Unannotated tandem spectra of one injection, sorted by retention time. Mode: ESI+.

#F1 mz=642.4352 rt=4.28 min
• [625.511, 13]
• [625.415, 100]
• [606.469, 10]
• [589.446, 7]
• [582.443, 7]
• [491.338, 49]
• [473.331, 13]
• [449.424, 4]
• [369.235, 10]
• [357.264, 36]
• [277.232, 4]
• [211.202, 9]
• [135.079, 4]
• [119.085, 10]

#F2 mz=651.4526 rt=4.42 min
• [651.460, 100]
• [634.452, 1]
• [634.415, 7]
• [634.361, 3]
• [616.538, 1]
• [416.255, 31]
• [301.136, 2]
• [261.136, 1]
• [261.114, 4]
• [219.174, 17]
• [198.086, 19]
• [185.076, 1]
• [184.073, 9]
• [130.025, 2]

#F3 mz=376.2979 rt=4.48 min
• [376.301, 100]
• [359.320, 17]
• [359.303, 8]
• [356.289, 3]
• [356.241, 9]
• [347.232, 4]
• [341.308, 30]
• [341.264, 7]
• [341.211, 2]
• [267.262, 11]
• [261.048, 3]
• [256.975, 6]
• [256.962, 8]
• [161.103, 2]

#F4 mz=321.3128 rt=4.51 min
• [321.310, 100]
• [303.277, 6]
• [262.978, 16]
• [261.103, 16]
• [219.177, 15]
• [200.960, 38]
• [149.022, 29]
• [80.946, 9]

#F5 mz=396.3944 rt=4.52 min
• [396.390, 100]
• [379.353, 13]
• [379.301, 18]
• [338.353, 8]
• [295.203, 4]
• [123.082, 3]
• [118.136, 2]
• [118.126, 6]
• [118.086, 3]
• [110.105, 1]
• [88.116, 1]
• [85.112, 5]
• [59.063, 82]

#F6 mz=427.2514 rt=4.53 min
• [427.254, 100]
• [410.414, 3]
• [410.391, 2]
• [329.150, 1]
• [263.064, 2]
• [261.083, 3]
• [247.065, 11]
• [194.996, 4]
• [192.978, 2]
• [180.975, 2]
• [179.001, 19]
• [164.985, 10]
• [121.099, 1]
• [105.032, 2]

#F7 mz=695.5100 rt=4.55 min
• [695.510, 100]
• [660.444, 1]
• [636.440, 17]
• [622.326, 1]
• [621.320, 1]
• [580.539, 32]
• [579.549, 1]
• [512.444, 12]
• [407.252, 1]
• [74.099, 1]
• [71.062, 1]

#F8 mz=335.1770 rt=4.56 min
• [335.177, 100]
• [283.153, 8]
• [279.114, 19]
• [271.209, 37]
• [269.190, 3]
• [256.190, 8]
• [243.173, 12]
• [223.053, 12]
• [215.143, 6]
• [213.162, 5]
• [205.039, 6]
• [193.042, 4]
• [159.084, 4]
• [149.021, 4]

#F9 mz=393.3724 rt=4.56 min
• [393.373, 43]
• [281.172, 12]
• [280.166, 13]
• [263.165, 4]
• [169.040, 10]
• [168.038, 13]
• [167.033, 15]
• [151.028, 54]
• [150.026, 91]
• [149.023, 100]
• [109.103, 17]
• [72.089, 3]
• [71.087, 6]
• [67.056, 3]

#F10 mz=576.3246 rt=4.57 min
• [576.320, 25]
• [559.475, 100]
• [559.356, 6]
• [541.462, 27]
• [523.449, 15]
• [520.130, 11]
• [520.105, 15]
• [479.082, 33]
• [463.070, 3]
• [463.047, 5]
• [403.355, 4]
• [319.259, 4]
• [279.229, 16]
• [88.114, 4]

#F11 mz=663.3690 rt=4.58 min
• [663.370, 100]
• [643.327, 2]
• [627.430, 2]
• [622.320, 3]
• [621.338, 1]
• [621.312, 3]
• [605.312, 7]
• [601.408, 1]
• [509.193, 1]
• [495.275, 2]
• [279.113, 1]
• [185.075, 1]
• [184.072, 3]
• [59.063, 3]

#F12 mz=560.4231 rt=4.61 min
• [560.419, 100]
• [543.294, 1]
• [413.277, 3]
• [383.329, 4]
• [88.113, 21]

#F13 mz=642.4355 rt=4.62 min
• [642.437, 16]
• [625.410, 25]
• [625.325, 100]
• [624.316, 4]
• [569.260, 11]
• [568.256, 5]
• [513.199, 10]
• [512.198, 9]
• [511.193, 2]
• [505.352, 7]
• [487.340, 4]
• [456.134, 2]
• [385.297, 4]
• [119.086, 4]

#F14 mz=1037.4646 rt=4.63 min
• [1037.468, 87]
• [1020.660, 2]
• [993.312, 2]
• [646.301, 3]
• [645.289, 6]
• [643.281, 7]
• [622.305, 4]
• [621.311, 100]
• [565.255, 15]
• [509.186, 11]
• [417.161, 22]
• [414.270, 3]
• [335.186, 7]
• [279.105, 2]

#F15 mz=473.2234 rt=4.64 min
• [473.222, 53]
• [417.248, 4]
• [417.161, 100]
• [415.828, 2]
• [361.186, 3]
• [361.098, 11]
• [305.136, 1]
• [305.039, 3]
• [229.001, 4]
• [210.988, 3]
• [165.030, 5]
• [159.022, 2]
• [147.116, 3]
• [147.019, 10]

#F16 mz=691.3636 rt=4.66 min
• [691.360, 100]
• [661.431, 1]
• [661.420, 3]
• [641.323, 1]
• [630.333, 1]
• [413.269, 3]
• [301.132, 1]
• [263.140, 1]
• [184.075, 2]
• [71.063, 16]

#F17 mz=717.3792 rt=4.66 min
• [717.376, 100]
• [715.272, 1]
• [699.552, 5]
• [681.553, 1]
• [622.319, 5]
• [184.074, 57]
• [97.077, 25]
• [86.097, 1]

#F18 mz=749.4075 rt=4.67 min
• [749.406, 100]
• [719.280, 5]
• [708.231, 4]
• [705.374, 2]
• [689.393, 2]
• [643.296, 38]
• [622.308, 8]
• [621.321, 5]
• [621.299, 4]
• [509.190, 3]
• [184.073, 5]
• [129.102, 50]
• [129.062, 3]
• [87.056, 16]

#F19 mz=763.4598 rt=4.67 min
• [763.450, 77]
• [722.251, 10]
• [721.317, 15]
• [703.300, 71]
• [643.318, 7]
• [643.291, 13]
• [622.320, 4]
• [621.325, 14]
• [621.292, 4]
• [184.077, 3]
• [184.070, 3]
• [143.154, 100]
• [143.117, 33]
• [142.133, 3]

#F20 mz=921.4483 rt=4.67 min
• [921.442, 71]
• [918.507, 1]
• [643.292, 100]
• [301.141, 15]

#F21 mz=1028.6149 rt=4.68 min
• [1028.616, 15]
• [638.335, 39]
• [621.312, 100]
• [565.248, 7]
• [509.209, 1]
• [509.187, 4]
• [453.125, 1]
• [391.293, 2]

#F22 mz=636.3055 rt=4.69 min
• [636.310, 30]
• [621.309, 24]
• [621.299, 56]
• [619.432, 24]
• [619.412, 18]
• [619.301, 100]
• [576.479, 23]
• [565.248, 28]
• [509.179, 5]
• [337.158, 17]
• [55.058, 4]

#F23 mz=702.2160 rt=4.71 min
• [702.215, 100]
• [667.177, 9]
• [644.299, 41]
• [643.294, 24]
• [519.147, 3]
• [445.121, 29]
• [429.088, 30]
• [371.100, 46]
• [355.071, 37]
• [341.018, 15]
• [297.082, 7]
• [281.054, 11]
• [267.000, 7]
• [223.063, 9]

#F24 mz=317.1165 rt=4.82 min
• [317.116, 100]
• [275.919, 1]
• [258.250, 6]
• [256.988, 3]
• [256.966, 15]
• [204.109, 3]
• [128.954, 1]
• [98.976, 6]
• [86.095, 3]

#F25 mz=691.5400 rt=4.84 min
• [691.536, 96]
• [413.266, 100]
• [301.141, 31]
• [184.073, 21]
• [71.062, 1]

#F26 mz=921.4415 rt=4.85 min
• [921.447, 100]
• [643.293, 92]
• [301.141, 58]

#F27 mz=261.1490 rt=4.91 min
• [261.147, 35]
• [226.149, 7]
• [220.055, 48]
• [201.059, 18]
• [160.009, 11]
• [159.039, 22]
• [159.001, 33]
• [141.001, 72]
• [140.004, 5]
• [99.980, 21]
• [98.977, 100]

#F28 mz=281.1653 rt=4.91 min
• [281.167, 25]
• [207.091, 19]
• [206.091, 10]
• [205.087, 4]
• [160.992, 2]
• [151.028, 100]
• [150.025, 81]
• [149.023, 59]
• [123.033, 4]
• [122.033, 4]
• [121.027, 3]
• [94.039, 1]
• [93.033, 1]
• [66.047, 1]

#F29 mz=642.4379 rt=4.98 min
• [642.443, 77]
• [632.663, 3]
• [625.529, 3]
• [625.409, 100]
• [625.322, 5]
• [601.459, 5]
• [601.424, 2]
• [519.342, 4]
• [505.365, 4]
• [505.349, 7]
• [487.318, 2]
• [385.301, 7]
• [129.056, 2]
• [105.070, 11]

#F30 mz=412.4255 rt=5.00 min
• [412.427, 100]
• [395.390, 52]
• [395.360, 45]
• [395.267, 8]
• [377.339, 5]
• [371.180, 6]
• [359.371, 4]
• [354.368, 6]
• [301.150, 5]
• [153.092, 4]
• [125.097, 5]
• [100.114, 5]
• [88.114, 7]
• [59.062, 51]

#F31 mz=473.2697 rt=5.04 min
• [417.233, 7]
• [417.174, 15]
• [417.154, 57]
• [414.264, 27]
• [413.271, 100]
• [301.139, 3]
• [165.032, 6]
• [147.018, 16]
• [59.063, 38]

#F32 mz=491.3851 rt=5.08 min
• [491.388, 100]
• [459.372, 2]
• [357.298, 9]
• [149.024, 1]
• [101.114, 4]
• [101.105, 1]
• [101.069, 1]
• [100.114, 6]
• [59.062, 26]

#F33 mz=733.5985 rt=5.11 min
• [733.594, 22]
• [675.543, 100]
• [657.529, 1]
• [184.073, 25]

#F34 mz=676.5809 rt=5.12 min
• [674.392, 3]
• [658.540, 6]
• [185.076, 25]
• [184.073, 100]
• [124.999, 3]
• [86.098, 1]

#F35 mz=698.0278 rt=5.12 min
• [698.034, 12]
• [696.328, 1]
• [695.333, 2]
• [639.454, 100]
• [638.453, 81]
• [515.463, 61]
• [514.460, 56]
• [493.483, 1]
• [492.465, 2]
• [475.484, 2]
• [474.467, 1]
• [146.982, 4]
• [86.097, 1]

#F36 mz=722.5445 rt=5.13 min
• [705.488, 76]
• [705.449, 29]
• [687.492, 13]
• [662.446, 9]
• [638.480, 9]
• [621.320, 23]
• [621.304, 8]
• [468.363, 7]
• [467.379, 11]
• [452.225, 11]
• [291.222, 9]
• [247.207, 8]
• [184.072, 100]
• [102.125, 41]

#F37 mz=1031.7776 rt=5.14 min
• [1031.782, 100]
• [1028.488, 7]
• [996.666, 1]
• [971.473, 21]
• [970.512, 3]
• [856.592, 13]
• [699.527, 1]
• [698.548, 2]
• [698.508, 4]
• [697.542, 22]
• [694.516, 11]
• [623.333, 3]
• [584.250, 4]
• [429.361, 3]

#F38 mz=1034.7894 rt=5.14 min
• [1034.783, 82]
• [698.553, 6]
• [698.520, 18]
• [697.570, 8]
• [697.529, 100]
• [644.300, 38]
• [643.338, 9]
• [643.304, 12]
• [643.282, 25]
• [639.473, 11]
• [638.439, 7]
• [514.451, 16]
• [414.276, 9]
• [413.270, 11]

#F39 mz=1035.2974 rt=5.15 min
• [1004.405, 7]
• [975.414, 40]
• [931.493, 13]
• [913.552, 13]
• [698.551, 30]
• [698.531, 18]
• [698.515, 12]
• [697.557, 31]
• [697.524, 100]
• [645.299, 38]
• [644.267, 27]
• [638.455, 15]
• [415.283, 11]
• [413.282, 11]

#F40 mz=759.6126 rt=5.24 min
• [759.613, 20]
• [701.562, 100]
• [683.551, 1]
• [184.073, 25]

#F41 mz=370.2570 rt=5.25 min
• [370.256, 100]
• [361.767, 5]
• [361.275, 5]
• [361.246, 19]
• [353.341, 11]
• [353.266, 2]
• [331.698, 2]
• [262.251, 21]
• [222.030, 6]
• [184.071, 5]
• [162.945, 20]
• [136.935, 3]
• [118.920, 5]
• [86.097, 3]

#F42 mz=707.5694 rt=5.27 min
• [707.567, 100]
• [648.494, 21]
• [524.500, 12]
• [518.489, 1]
• [500.486, 1]
• [494.494, 2]
• [429.238, 1]
• [317.116, 1]

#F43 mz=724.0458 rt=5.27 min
• [724.041, 16]
• [665.473, 97]
• [664.469, 100]
• [541.478, 62]
• [540.476, 81]
• [518.495, 2]
• [501.483, 2]
• [500.490, 3]
• [146.981, 3]

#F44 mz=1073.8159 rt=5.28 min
• [1073.819, 62]
• [724.543, 12]
• [723.543, 100]
• [665.473, 2]
• [664.467, 14]
• [540.478, 6]

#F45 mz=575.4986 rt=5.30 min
• [575.503, 100]
• [573.664, 1]
• [557.319, 1]
• [413.284, 1]
• [297.190, 1]
• [296.183, 1]
• [280.163, 15]
• [279.161, 13]
• [263.239, 1]
• [239.234, 1]
• [206.090, 6]
• [205.086, 11]
• [150.028, 6]
• [149.023, 16]

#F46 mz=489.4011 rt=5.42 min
• [489.403, 100]
• [472.355, 2]
• [471.380, 2]
• [431.354, 8]
• [364.352, 32]
• [317.120, 5]
• [59.061, 17]

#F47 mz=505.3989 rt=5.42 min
• [470.374, 15]
• [470.354, 6]
• [463.382, 3]
• [392.297, 8]
• [392.278, 4]
• [301.148, 10]
• [59.063, 100]

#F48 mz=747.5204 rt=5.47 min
• [689.562, 100]
• [469.337, 2]
• [301.141, 2]
• [184.073, 22]

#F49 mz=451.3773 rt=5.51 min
• [451.374, 100]
• [415.348, 6]
• [409.354, 6]
• [409.335, 20]
• [391.311, 6]
• [293.211, 11]
• [261.195, 11]
• [191.107, 9]
• [177.086, 7]
• [173.083, 11]
• [165.093, 17]
• [163.112, 5]
• [60.065, 9]
• [59.063, 31]

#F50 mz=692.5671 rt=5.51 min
• [675.380, 3]
• [414.271, 68]
• [413.268, 43]
• [302.143, 15]
• [301.140, 22]
• [186.080, 15]
• [185.078, 20]
• [184.072, 100]

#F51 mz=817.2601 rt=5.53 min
• [810.459, 2]
• [800.524, 4]
• [782.518, 1]
• [759.579, 2]
• [752.542, 2]
• [730.539, 100]
• [688.411, 3]
• [491.293, 4]
• [490.289, 1]
• [476.245, 1]
• [431.234, 2]
• [219.170, 4]
• [184.073, 10]
• [179.106, 2]

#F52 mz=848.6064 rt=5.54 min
• [848.601, 100]
• [830.605, 44]
• [789.533, 3]
• [789.517, 3]
• [730.570, 5]
• [730.536, 9]
• [665.514, 2]
• [553.345, 3]
• [524.505, 7]
• [506.496, 37]
• [488.488, 6]
• [264.270, 3]
• [250.256, 7]
• [184.071, 4]

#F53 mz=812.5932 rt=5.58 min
• [812.592, 73]
• [806.518, 1]
• [754.539, 100]
• [752.523, 5]
• [627.538, 1]
• [184.073, 12]

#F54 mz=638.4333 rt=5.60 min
• [638.433, 90]
• [621.313, 100]
• [565.253, 18]
• [509.184, 20]
• [453.122, 8]
• [433.151, 1]
• [335.190, 2]
• [335.170, 2]
• [279.124, 1]
• [279.110, 3]
• [271.205, 3]
• [223.050, 3]
• [88.111, 18]

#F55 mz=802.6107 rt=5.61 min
• [799.995, 3]
• [785.531, 48]
• [784.532, 1]
• [743.461, 5]
• [729.468, 10]
• [728.463, 1]
• [673.402, 2]
• [619.469, 4]
• [617.341, 1]
• [567.362, 2]
• [220.177, 70]
• [219.174, 100]
• [204.147, 3]
• [203.143, 6]

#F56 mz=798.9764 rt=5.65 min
• [780.584, 5]
• [740.536, 23]
• [738.558, 14]
• [615.481, 4]
• [613.525, 4]
• [391.287, 97]
• [374.273, 13]
• [305.295, 9]
• [279.153, 24]
• [219.181, 8]
• [184.073, 100]
• [167.033, 13]
• [149.026, 28]
• [125.004, 14]

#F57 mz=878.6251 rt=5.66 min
• [860.617, 100]
• [819.492, 19]
• [819.458, 8]
• [818.496, 17]
• [759.428, 4]
• [698.568, 4]
• [695.485, 29]
• [624.281, 6]
• [601.521, 49]
• [554.517, 10]
• [536.504, 77]
• [518.492, 30]
• [506.485, 9]
• [264.269, 14]

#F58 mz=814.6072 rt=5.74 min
• [814.604, 28]
• [756.556, 100]
• [755.468, 2]
• [631.471, 2]
• [184.073, 11]

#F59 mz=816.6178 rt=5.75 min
• [816.614, 34]
• [758.561, 100]
• [757.560, 13]
• [757.473, 1]
• [518.273, 2]
• [185.076, 2]
• [184.072, 9]

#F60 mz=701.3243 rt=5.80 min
• [184.073, 100]

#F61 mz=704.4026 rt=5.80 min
• [702.336, 9]
• [686.569, 20]
• [627.498, 2]
• [503.502, 1]
• [185.075, 47]
• [184.962, 2]
• [184.073, 100]
• [166.063, 2]
• [125.000, 8]
• [104.107, 1]
• [86.097, 3]

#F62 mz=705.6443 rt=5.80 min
• [703.327, 6]
• [687.572, 11]
• [186.078, 28]
• [185.076, 53]
• [184.073, 100]
• [125.000, 5]
• [86.098, 2]

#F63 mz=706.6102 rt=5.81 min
• [704.335, 5]
• [688.573, 6]
• [187.080, 6]
• [186.078, 40]
• [185.077, 48]
• [184.074, 100]
• [125.000, 2]

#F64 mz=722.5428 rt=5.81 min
• [722.548, 100]
• [697.505, 1]
• [693.511, 1]
• [693.012, 6]
• [682.455, 2]
• [656.440, 1]
• [652.452, 1]
• [520.512, 6]
• [502.499, 6]
• [462.811, 1]
• [444.231, 1]
• [346.010, 1]
• [280.261, 1]
• [184.071, 2]

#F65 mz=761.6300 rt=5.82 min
• [761.629, 25]
• [703.576, 100]
• [184.074, 21]

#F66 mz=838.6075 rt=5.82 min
• [838.606, 27]
• [780.556, 100]
• [184.073, 10]

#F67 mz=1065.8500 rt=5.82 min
• [1065.847, 37]
• [726.565, 6]
• [726.538, 1]
• [725.558, 56]
• [704.581, 10]
• [703.572, 100]
• [666.487, 8]
• [542.485, 2]
• [184.073, 10]

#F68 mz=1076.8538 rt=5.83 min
• [1076.839, 75]
• [726.565, 14]
• [725.559, 100]
• [667.502, 2]
• [666.525, 1]
• [666.485, 9]
• [666.461, 4]
• [542.501, 5]

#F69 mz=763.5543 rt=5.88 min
• [763.546, 78]
• [733.545, 4]
• [725.564, 6]
• [705.583, 100]
• [704.581, 14]
• [703.578, 11]
• [666.485, 2]
• [622.494, 16]
• [578.522, 2]
• [301.144, 1]
• [186.077, 1]
• [185.076, 5]
• [184.074, 20]

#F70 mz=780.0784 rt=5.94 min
• [778.072, 5]
• [721.475, 14]
• [720.467, 14]
• [597.476, 10]
• [596.477, 13]
• [574.499, 4]
• [184.073, 100]

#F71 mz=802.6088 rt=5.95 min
• [800.001, 1]
• [751.572, 1]
• [744.556, 100]
• [743.464, 21]
• [619.470, 20]
• [597.490, 1]
• [220.177, 3]
• [219.173, 7]
• [184.073, 14]

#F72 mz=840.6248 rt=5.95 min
• [840.619, 27]
• [782.570, 100]
• [184.072, 11]

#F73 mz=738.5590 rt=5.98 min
• [738.552, 100]
• [732.555, 1]
• [726.552, 1]
• [725.556, 20]
• [692.510, 4]
• [679.490, 1]
• [679.467, 2]
• [666.483, 4]
• [597.489, 22]
• [568.505, 3]
• [555.498, 1]
• [549.495, 2]
• [542.496, 2]
• [313.276, 2]

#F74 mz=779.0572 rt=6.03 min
• [769.490, 22]
• [751.582, 52]
• [751.563, 56]
• [734.548, 53]
• [733.577, 55]
• [733.537, 43]
• [732.574, 43]
• [732.543, 48]
• [729.586, 60]
• [720.483, 21]
• [645.499, 32]
• [596.472, 28]
• [568.517, 24]
• [184.074, 100]

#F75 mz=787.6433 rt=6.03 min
• [782.569, 2]
• [730.560, 2]
• [729.594, 100]
• [728.446, 5]
• [727.602, 3]
• [727.585, 2]
• [727.545, 4]
• [668.449, 2]
• [623.487, 4]
• [186.074, 2]
• [185.078, 2]
• [184.074, 27]
• [164.008, 1]
• [125.000, 2]

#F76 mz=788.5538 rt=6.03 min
• [788.552, 100]
• [770.502, 1]
• [730.588, 19]
• [729.597, 2]
• [729.540, 1]
• [729.486, 2]
• [660.415, 1]
• [647.506, 6]
• [605.503, 3]
• [603.534, 18]
• [599.492, 1]
• [478.340, 6]
• [185.079, 1]
• [184.073, 10]

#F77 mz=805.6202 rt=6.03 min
• [805.621, 100]
• [804.000, 2]
• [803.012, 1]
• [787.641, 1]
• [782.588, 1]
• [782.560, 1]
• [746.488, 7]
• [745.502, 1]
• [745.460, 1]
• [622.490, 5]
• [621.518, 1]
• [621.478, 1]
• [184.074, 26]
• [146.983, 1]

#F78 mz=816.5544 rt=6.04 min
• [809.586, 39]
• [808.578, 84]
• [807.568, 100]
• [806.576, 41]
• [804.562, 10]
• [758.607, 2]
• [758.570, 11]
• [757.515, 2]
• [733.565, 2]
• [633.501, 2]
• [630.535, 2]
• [627.535, 8]
• [185.077, 5]
• [184.074, 39]

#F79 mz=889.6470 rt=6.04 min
• [889.640, 49]
• [871.691, 6]
• [871.640, 18]
• [871.602, 9]
• [829.521, 9]
• [806.574, 100]
• [629.582, 5]
• [629.553, 41]
• [565.545, 4]
• [551.346, 5]
• [547.545, 11]
• [547.519, 6]
• [529.516, 6]
• [184.070, 13]

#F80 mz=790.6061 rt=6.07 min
• [732.555, 100]
• [649.520, 5]
• [605.544, 3]
• [404.387, 1]
• [369.360, 1]
• [184.072, 26]

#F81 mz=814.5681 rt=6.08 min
• [814.567, 41]
• [806.571, 100]
• [756.559, 2]
• [673.524, 3]
• [629.543, 11]
• [628.550, 1]
• [628.527, 1]
• [184.073, 15]

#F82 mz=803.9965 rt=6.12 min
• [785.588, 2]
• [784.577, 48]
• [783.577, 100]
• [782.573, 93]
• [758.563, 3]
• [745.479, 74]
• [621.486, 71]
• [599.505, 7]
• [313.279, 2]
• [185.077, 10]
• [184.073, 82]
• [146.982, 3]
• [125.000, 2]
• [86.097, 2]

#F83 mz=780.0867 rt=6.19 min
• [761.590, 3]
• [760.574, 54]
• [759.573, 100]
• [758.572, 68]
• [721.479, 54]
• [597.485, 39]
• [575.502, 10]
• [185.077, 5]
• [184.073, 51]
• [146.982, 4]

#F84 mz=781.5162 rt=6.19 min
• [759.587, 6]
• [758.571, 51]
• [745.478, 10]
• [722.487, 69]
• [721.479, 12]
• [621.488, 7]
• [598.491, 49]
• [597.486, 10]
• [576.507, 12]
• [184.074, 100]
• [146.981, 7]

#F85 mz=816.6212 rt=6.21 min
• [816.615, 26]
• [758.571, 100]
• [184.074, 12]

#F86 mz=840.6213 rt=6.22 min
• [840.626, 26]
• [782.571, 100]
• [184.074, 10]

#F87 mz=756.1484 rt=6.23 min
• [738.610, 4]
• [575.505, 3]
• [185.077, 6]
• [184.072, 100]
• [124.997, 2]

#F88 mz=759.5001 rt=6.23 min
• [757.155, 22]
• [576.507, 3]
• [503.333, 2]
• [497.343, 6]
• [496.340, 4]
• [185.075, 40]
• [184.962, 7]
• [184.857, 6]
• [184.072, 100]
• [166.063, 2]
• [125.000, 11]
• [86.097, 5]

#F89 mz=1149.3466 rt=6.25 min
• [1149.347, 47]
• [1021.218, 1]
• [783.574, 4]
• [782.566, 44]
• [781.553, 49]
• [780.553, 57]
• [760.584, 12]
• [759.578, 45]
• [758.567, 100]
• [722.496, 1]
• [722.473, 2]
• [721.472, 4]
• [597.468, 2]
• [184.073, 11]

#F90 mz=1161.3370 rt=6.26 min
• [1161.344, 100]
• [806.566, 25]
• [805.569, 18]
• [805.539, 10]
• [804.550, 30]
• [784.593, 16]
• [783.561, 16]
• [782.564, 57]
• [781.555, 73]
• [780.557, 84]
• [760.570, 15]
• [759.575, 39]
• [758.572, 80]
• [184.074, 12]

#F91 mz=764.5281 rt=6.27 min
• [764.531, 100]
• [623.503, 86]
• [579.535, 89]
• [340.283, 1]
• [327.290, 1]

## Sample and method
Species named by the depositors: Homo sapiens
Study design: Plasma from patients in an intensive weight management clinic was profiled by untargeted metabolomics. Patients differed in glycemic status (normoglycemic, pre-diabetic, diabetic) and in the presence of neuropathy. The design supports comparing these groups.
Neuropathy: Neuropathy
Method: reversed-phase LC-MS QTOF positive mode
Clinical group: Pre-diabetic
Dataset: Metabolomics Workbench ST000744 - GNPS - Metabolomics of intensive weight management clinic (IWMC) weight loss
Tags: Metabolomics Workbench, ST000744, MS analysis
MassIVE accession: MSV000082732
